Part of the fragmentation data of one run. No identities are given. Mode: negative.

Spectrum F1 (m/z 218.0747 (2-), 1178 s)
Product m/z,I(rel)
199.8388,2
198.9823,1
181.8969,6
174.9898,3
172.8826,2
172.8671,4
159.8596,31
128.8776,7
127.8695,100
122.8933,2
62.0277,1
61.9873,3
60.6437,3
58.6272,1

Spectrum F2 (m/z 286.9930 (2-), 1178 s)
Product m/z,I(rel)
305.0030,3
286.9929,100
283.2001,2
266.9857,11
246.9995,3
236.9960,5
234.8746,2
226.9932,3
216.9904,2
215.5433,23
178.9929,2
71.4368,2
60.8070,3
53.2684,2

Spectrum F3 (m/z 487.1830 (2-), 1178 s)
Product m/z,I(rel)
487.1838,52
442.4009,9
259.1071,95
215.5348,100
127.0335,7
91.1857,8
85.0396,10
82.4577,10
73.0398,72
60.8077,15
60.8048,9
53.3338,8

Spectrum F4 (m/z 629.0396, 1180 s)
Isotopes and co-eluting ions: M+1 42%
Product m/z,I(rel)
629.0396,100
609.0352,2
578.0289,1
224.1556,1
219.0062,2
218.9819,3
170.1917,1
68.9614,1

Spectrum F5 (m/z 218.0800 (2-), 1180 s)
Product m/z,I(rel)
198.9991,2
181.8969,6
175.0372,1
174.9898,3
172.8670,3
167.9994,1
159.8596,29
128.8775,8
127.8695,100
127.4991,1
104.1085,1
61.9871,1
60.5891,2
53.0934,1

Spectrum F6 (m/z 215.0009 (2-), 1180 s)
Product m/z,I(rel)
219.0787,6
194.9878,10
186.8978,4
182.8595,13
170.8706,6
166.9926,8
159.0422,3
157.8625,33
153.1277,3
128.9952,3
126.8800,8
125.8725,100
122.8933,6
80.9158,3

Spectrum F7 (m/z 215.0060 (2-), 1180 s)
Product m/z,I(rel)
219.0793,6
197.1178,3
195.0059,2
194.9881,9
186.8980,4
182.8591,9
170.8705,4
166.9923,6
159.0419,2
157.8627,30
128.9951,2
126.8804,7
125.8725,100
122.8935,6

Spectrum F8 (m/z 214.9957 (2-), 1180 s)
Product m/z,I(rel)
219.0725,3
219.0469,5
214.9934,15
194.9867,9
186.8976,5
182.8587,10
170.8702,6
166.9918,5
159.0426,3
157.8627,28
128.9947,3
126.8801,7
125.8724,100
122.8934,6

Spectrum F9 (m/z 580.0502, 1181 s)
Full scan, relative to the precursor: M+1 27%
Product m/z,I(rel)
580.0500,100
560.0439,2
559.0356,1
511.0412,1
491.0458,2
367.0350,9
347.0304,1
301.7053,1
229.7850,1
215.1440,3
215.1079,4
178.1077,1
143.9194,1
60.9431,1

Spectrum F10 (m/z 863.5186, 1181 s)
Product m/z,I(rel)
673.7796,33
470.8459,27
357.7152,24
218.9725,100
213.0136,40
62.9879,22

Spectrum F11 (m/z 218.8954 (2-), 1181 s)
Product m/z,I(rel)
201.8790,36
201.8348,95
199.0004,42
198.9822,66
178.9932,33
175.0366,32
174.9897,100
170.9875,43
160.8413,60
129.8665,60
128.8700,48
127.8694,40
61.9874,46
60.9405,38

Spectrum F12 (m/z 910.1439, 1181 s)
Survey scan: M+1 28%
Product m/z,I(rel)
861.3682,33
851.6038,35
523.1862,30
219.0797,47
219.0547,100
96.9167,26

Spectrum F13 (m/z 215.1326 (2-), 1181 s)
Product m/z,I(rel)
219.0586,4
194.9870,5
186.8972,2
182.8590,5
170.8704,4
166.9922,3
157.8626,31
153.1275,2
128.9952,2
126.8804,6
125.8724,100
122.8934,4
61.9872,2
60.5882,2

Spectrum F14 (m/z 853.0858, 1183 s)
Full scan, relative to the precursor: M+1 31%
Product m/z,I(rel)
853.0891,100
702.2089,12
213.0135,13
74.0952,7
60.9382,20

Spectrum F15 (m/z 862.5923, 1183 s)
Product m/z,I(rel)
702.2170,73
624.7986,52
463.7113,49
338.1963,52
213.0145,88
102.9648,46
66.9077,44
60.9430,100
60.9398,51

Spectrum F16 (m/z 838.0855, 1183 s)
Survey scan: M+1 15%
Product m/z,I(rel)
838.0831,100
702.2244,35
619.7666,20
378.4177,18
301.7049,54
228.8224,25
160.1349,19
60.9428,58

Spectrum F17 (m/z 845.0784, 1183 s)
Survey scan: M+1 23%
Product m/z,I(rel)
845.0693,100
702.7307,54
240.0820,33
166.1916,30
60.9421,83

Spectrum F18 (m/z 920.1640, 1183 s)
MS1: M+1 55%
Product m/z,I(rel)
920.1576,74
702.7609,69
655.5802,46
434.3652,35
393.6769,39
301.7072,100
197.0515,44
69.0947,32

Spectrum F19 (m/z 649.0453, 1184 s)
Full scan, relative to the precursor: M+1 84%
Product m/z,I(rel)
649.0461,100
629.0383,3
580.0488,2
521.0233,1
501.0195,1
436.0287,1
435.0232,18
434.0251,1
387.0228,2
367.0209,2
347.0130,2
327.0070,1
213.0147,2
60.9425,2

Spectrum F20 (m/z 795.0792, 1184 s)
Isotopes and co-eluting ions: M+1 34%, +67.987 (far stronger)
Product m/z,I(rel)
795.0807,52
215.0650,39
215.0387,100
60.9276,24
58.9547,9

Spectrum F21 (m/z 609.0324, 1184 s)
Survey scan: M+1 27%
Product m/z,I(rel)
609.0333,100
331.8195,4
218.0501,19
170.2168,4
168.8674,3

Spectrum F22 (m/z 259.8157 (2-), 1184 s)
Product m/z,I(rel)
259.8169,3
238.9947,1
223.8395,62
221.8425,100
218.6267,4
217.8528,2
203.8319,2
154.6695,1
81.3707,1
60.6008,2
60.4917,1

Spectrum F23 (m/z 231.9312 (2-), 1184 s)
Product m/z,I(rel)
218.6265,47
187.9419,61
186.9342,46
181.8972,60
175.9411,100
144.9228,29
143.9516,51
142.9435,35
129.9356,29
127.8696,92
116.9274,46
115.9198,72
100.9326,35
99.9249,95

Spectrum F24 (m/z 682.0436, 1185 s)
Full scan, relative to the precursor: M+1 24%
Product m/z,I(rel)
682.0435,46
650.0531,8
453.0338,100
452.0392,4
286.2175,3
239.0124,4
232.9392,3
229.0090,5
215.8968,31
213.0143,40
197.9515,3
143.0109,24
120.0565,3
92.9950,4

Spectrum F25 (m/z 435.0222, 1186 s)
Product m/z,I(rel)
435.0231,100
415.0154,2
395.0078,1
367.0169,1
347.0117,3
327.0063,3
307.0007,1
218.9693,2
152.9946,2

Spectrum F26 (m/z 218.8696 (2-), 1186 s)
Product m/z,I(rel)
217.3243,70
201.8790,31
201.8353,72
199.0006,23
198.9817,36
184.8766,36
174.9900,100
172.8839,26
170.9868,31
160.8414,41
129.8663,66
128.8703,30
61.9872,46
60.6556,24

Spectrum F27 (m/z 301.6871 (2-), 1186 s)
Product m/z,I(rel)
309.5918,13
292.3578,12
265.8868,37
263.8900,74
261.0347,13
223.8396,20
221.8432,30
217.7831,12
216.7343,100
121.1868,11
99.8587,11
75.6230,11
60.6912,19
53.1101,11

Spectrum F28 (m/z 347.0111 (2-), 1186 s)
Product m/z,I(rel)
347.0114,100
327.0058,30
307.0018,10
286.9935,2
216.7253,17
176.8823,2
160.4999,2
145.3045,2
60.6901,3
52.0117,2

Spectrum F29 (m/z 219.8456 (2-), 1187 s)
Product m/z,I(rel)
219.8455,100
202.8867,2
201.8798,1
201.8349,2
184.8762,1
161.8568,1
160.8417,2
129.8666,2

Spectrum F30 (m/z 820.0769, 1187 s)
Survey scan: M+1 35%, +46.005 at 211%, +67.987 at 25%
Product m/z,I(rel)
820.0753,63
602.5508,8
519.2913,7
301.7094,12
215.2086,100
74.9419,7

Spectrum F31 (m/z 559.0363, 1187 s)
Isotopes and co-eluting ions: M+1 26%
Product m/z,I(rel)
559.0357,100
539.0264,3
475.1476,1
455.2178,1
442.2774,1
214.0487,1

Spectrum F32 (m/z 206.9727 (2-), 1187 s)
Product m/z,I(rel)
206.9718,28
174.8610,3
166.9924,2
164.8955,2
163.8465,16
162.9824,100
162.8383,15
159.8597,9
157.8627,6
127.8695,36
126.8731,2
125.8724,21
118.9922,48
75.0023,7

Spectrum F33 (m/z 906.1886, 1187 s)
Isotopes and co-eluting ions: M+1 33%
Product m/z,I(rel)
702.2556,99
643.4473,100
104.8854,76
71.9119,74
71.0130,71

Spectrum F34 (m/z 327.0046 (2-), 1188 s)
Product m/z,I(rel)
327.0054,100
307.0004,24
301.6570,3
286.9928,8
216.9934,2
216.9626,7
210.1084,2
202.9709,1
157.0896,1
114.8718,1
102.6591,1
98.1901,1
90.8837,1
68.7616,1

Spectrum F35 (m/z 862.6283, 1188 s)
Product m/z,I(rel)
218.9675,100
106.0457,20
103.1368,21

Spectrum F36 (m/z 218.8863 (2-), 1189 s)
Product m/z,I(rel)
217.2599,100
201.8794,42
201.8348,96
198.9998,38
198.9822,52
184.8761,51
175.0381,41
174.9892,94
170.9875,36
160.8415,56
129.8664,74
128.8696,36
127.8694,44
61.9872,47

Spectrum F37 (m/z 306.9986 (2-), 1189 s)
Product m/z,I(rel)
306.9996,100
301.6571,2
286.9920,28
278.9841,2
266.9863,5
240.9894,2
236.9965,2
217.2504,13
207.6261,2
135.1229,2
111.6351,2
96.9588,2
79.5891,2
60.6568,3

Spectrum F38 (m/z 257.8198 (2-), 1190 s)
Product m/z,I(rel)
257.8208,2
221.8426,100
219.8456,49
218.1089,1
203.8321,1

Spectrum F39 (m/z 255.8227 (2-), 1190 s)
Product m/z,I(rel)
255.8228,2
219.8455,100
217.8503,2
215.5589,2
201.8344,2

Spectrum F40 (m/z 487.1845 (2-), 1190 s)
Product m/z,I(rel)
487.1835,73
444.0995,11
411.5741,10
259.1066,100
217.5723,45
217.5462,22
173.0571,10
141.4221,10
105.8999,10
73.0399,58
63.2181,11
60.6447,18
60.6416,13
57.2799,9

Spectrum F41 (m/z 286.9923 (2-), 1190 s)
Product m/z,I(rel)
305.0000,2
286.9926,100
280.4485,2
269.2124,2
266.9840,13
236.9962,4
226.9923,4
218.9848,4
218.9580,8
216.9893,4
199.0787,2
133.2875,2
96.0996,2
73.0397,2

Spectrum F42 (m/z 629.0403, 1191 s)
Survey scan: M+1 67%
Product m/z,I(rel)
629.0393,100
611.8239,1
501.0147,2
416.0323,2
218.9978,5
66.9782,1

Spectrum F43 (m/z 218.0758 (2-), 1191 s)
Product m/z,I(rel)
199.8389,1
198.9818,1
181.8976,8
174.9899,5
172.8825,1
172.8669,5
159.8597,28
128.8776,7
127.8695,100
125.8721,2
62.4658,1
61.9874,2
60.5883,2
57.9898,1

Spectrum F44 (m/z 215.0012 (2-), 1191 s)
Product m/z,I(rel)
197.1185,5
195.0067,4
194.9874,10
186.8975,6
182.8590,11
170.8714,4
166.9925,7
157.8627,32
153.1283,5
128.9951,3
126.8806,8
125.8724,100
122.8939,8
60.9421,4

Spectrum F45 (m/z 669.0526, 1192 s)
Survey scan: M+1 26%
Product m/z,I(rel)
669.0492,100
301.6656,23
265.3847,24
219.0793,63
219.0548,44
69.6198,24
60.5883,47
57.2192,25

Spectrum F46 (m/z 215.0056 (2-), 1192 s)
Product m/z,I(rel)
219.0571,7
197.1180,2
194.9867,9
186.8979,3
182.8597,6
170.8709,4
166.9925,4
157.8626,29
153.1282,3
126.8803,8
125.8724,100
122.8935,7
78.9181,2
60.5865,3

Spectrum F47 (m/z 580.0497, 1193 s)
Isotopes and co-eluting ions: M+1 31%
Product m/z,I(rel)
580.0504,100
560.0421,2
559.0353,2
540.0396,1
511.0465,1
491.0491,1
367.0359,9
347.0278,1
215.1866,1
215.1585,1
215.1274,5
215.0947,1
215.0388,1
60.9392,1

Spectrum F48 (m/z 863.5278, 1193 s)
Product m/z,I(rel)
718.4299,25
538.6000,23
384.3581,23
219.0716,100
213.0140,42
111.9372,20
92.0919,20
75.9602,21

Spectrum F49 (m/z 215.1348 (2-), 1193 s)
Product m/z,I(rel)
219.0581,3
197.1191,2
195.0060,2
194.9876,5
186.8970,2
182.8592,6
170.8706,4
166.9926,3
159.0418,2
157.8626,33
128.9952,2
126.8802,9
125.8724,100
122.8937,4

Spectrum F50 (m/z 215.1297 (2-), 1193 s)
Product m/z,I(rel)
215.1293,4
197.1185,3
195.0057,2
194.9873,6
186.8972,3
182.8591,5
170.8706,4
166.9926,3
159.0427,2
157.8625,29
126.8804,6
125.8725,100
122.8934,6
60.9411,3

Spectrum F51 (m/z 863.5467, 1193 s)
Product m/z,I(rel)
682.0483,6
650.0573,7
629.0397,5
580.0484,10
436.0273,5
435.0231,39
407.0316,5
387.0248,10
368.0243,4
367.0180,21
347.0117,18
214.0179,6
213.0144,100
193.0080,12

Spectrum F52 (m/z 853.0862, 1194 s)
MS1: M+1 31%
Product m/z,I(rel)
853.0859,100
702.3970,18
393.2713,10
343.3889,8
322.0648,9
301.7060,28
278.0710,9
250.0296,8
213.0140,24
140.0355,9
126.9767,9
60.9425,17
60.9394,11

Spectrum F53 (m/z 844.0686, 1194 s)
Product m/z,I(rel)
844.0710,73
702.4734,79
458.1756,49
453.0081,46
382.4653,45
320.2050,45
195.0686,41
149.0094,46
60.9393,100

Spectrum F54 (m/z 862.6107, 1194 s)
Product m/z,I(rel)
702.9277,80
213.0147,74
152.0275,44
72.9739,41
60.9432,100
60.9401,55

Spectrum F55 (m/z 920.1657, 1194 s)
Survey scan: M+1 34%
Product m/z,I(rel)
920.1719,54
702.5112,52
312.8720,37
301.7085,100
203.1012,38

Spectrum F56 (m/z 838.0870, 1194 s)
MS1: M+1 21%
Product m/z,I(rel)
838.0883,100
702.4240,24
374.8206,21
301.7059,33
174.1382,17
124.9831,18
110.1032,17
103.8602,18
60.9377,34

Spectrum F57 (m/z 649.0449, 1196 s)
Product m/z,I(rel)
649.0462,100
629.0379,2
580.0556,1
501.0237,1
435.0234,19
387.0243,2
367.0201,2
347.0127,2
327.0069,1
263.1096,1
213.0146,3
60.9422,2
60.9392,1

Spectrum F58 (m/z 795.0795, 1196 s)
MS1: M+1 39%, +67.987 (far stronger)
Product m/z,I(rel)
795.0804,100
702.9734,30
611.7766,19
301.7108,25
147.1009,19
60.9404,30

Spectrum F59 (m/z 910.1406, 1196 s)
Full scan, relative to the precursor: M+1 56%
Product m/z,I(rel)
910.1398,46
709.6349,46
709.5007,100
531.2394,29
419.3986,33
405.6712,30
339.6904,33
94.9275,25
77.0154,28

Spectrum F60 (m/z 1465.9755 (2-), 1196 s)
Product m/z,I(rel)
709.5529,26
301.7073,100
184.4813,26
119.5401,27

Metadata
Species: Danio rerio
Mass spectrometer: Thermo Q Exactive HF-X Orbitrap
Material: muscle
Time: 4 weeks
Genotype: tango2 mutant
Method: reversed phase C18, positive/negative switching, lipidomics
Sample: chromatography: Reversed phase; ACQUITY UPLC BEH C18 (100 x 2.1mm,1.7um)
Data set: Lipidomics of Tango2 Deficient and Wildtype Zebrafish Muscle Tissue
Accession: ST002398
